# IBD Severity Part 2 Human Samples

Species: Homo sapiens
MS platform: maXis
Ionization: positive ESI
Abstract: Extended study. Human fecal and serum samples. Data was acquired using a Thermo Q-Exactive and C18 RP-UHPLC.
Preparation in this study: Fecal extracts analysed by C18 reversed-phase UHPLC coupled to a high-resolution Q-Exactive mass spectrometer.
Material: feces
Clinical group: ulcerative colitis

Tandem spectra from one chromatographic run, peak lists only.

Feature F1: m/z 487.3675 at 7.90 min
++++ (70-100%):
487.3607
++ (10-30%):
485.3604
+ (0-10%):
319.2016, 337.1971

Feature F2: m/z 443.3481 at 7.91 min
++++ (70-100%):
165.0897
++ (10-30%):
81.0683, 179.0692, 216.0498, 339.2191

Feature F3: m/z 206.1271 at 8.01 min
++++ (70-100%):
84.9599
++ (10-30%):
83.0603, 100.9743, 114.9160, 116.9679, 123.0442, 124.0864, 148.0863, 150.0643
+ (0-10%):
97.9910

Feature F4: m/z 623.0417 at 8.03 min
++++ (70-100%):
540.0059
+++ (30-70%):
477.9918, 558.0182
++ (10-30%):
393.9705, 413.9737, 415.9711, 455.9877, 475.9972, 541.0053
+ (0-10%):
478.9788

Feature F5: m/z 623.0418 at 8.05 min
++++ (70-100%):
540.0070, 623.0331
++ (10-30%):
393.9732, 413.9770, 455.9864, 475.9962, 477.9910, 558.0197
+ (0-10%):
415.9716, 541.0085

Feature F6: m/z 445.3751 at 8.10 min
++++ (70-100%):
165.0919
++ (10-30%):
166.0940, 203.1069
+ (0-10%):
137.0976, 149.1015, 177.0895, 189.0872, 191.1090, 194.9287, 335.1951

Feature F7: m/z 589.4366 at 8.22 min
++++ (70-100%):
589.4287
+ (0-10%):
343.1638, 519.2933, 547.1650

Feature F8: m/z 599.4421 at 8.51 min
++++ (70-100%):
337.2065
++ (10-30%):
319.1990, 338.2119
+ (0-10%):
355.2145

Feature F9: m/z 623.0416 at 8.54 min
++++ (70-100%):
540.0058, 623.0325
+++ (30-70%):
477.9886
++ (10-30%):
331.9533, 393.9701, 413.9775, 415.9709, 455.9904, 475.9951, 558.0129

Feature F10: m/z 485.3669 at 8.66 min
++++ (70-100%):
483.3543

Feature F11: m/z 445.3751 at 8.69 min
++++ (70-100%):
165.0913
++ (10-30%):
149.0967, 166.0950, 177.0899, 191.1077, 203.1067, 205.1211
+ (0-10%):
69.0695, 218.1258, 219.1350

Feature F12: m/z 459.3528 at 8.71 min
++++ (70-100%):
165.0914
++ (10-30%):
149.1005, 177.0918, 191.1058, 201.1249, 203.1055
+ (0-10%):
95.0841, 139.0731, 179.1110, 205.1189
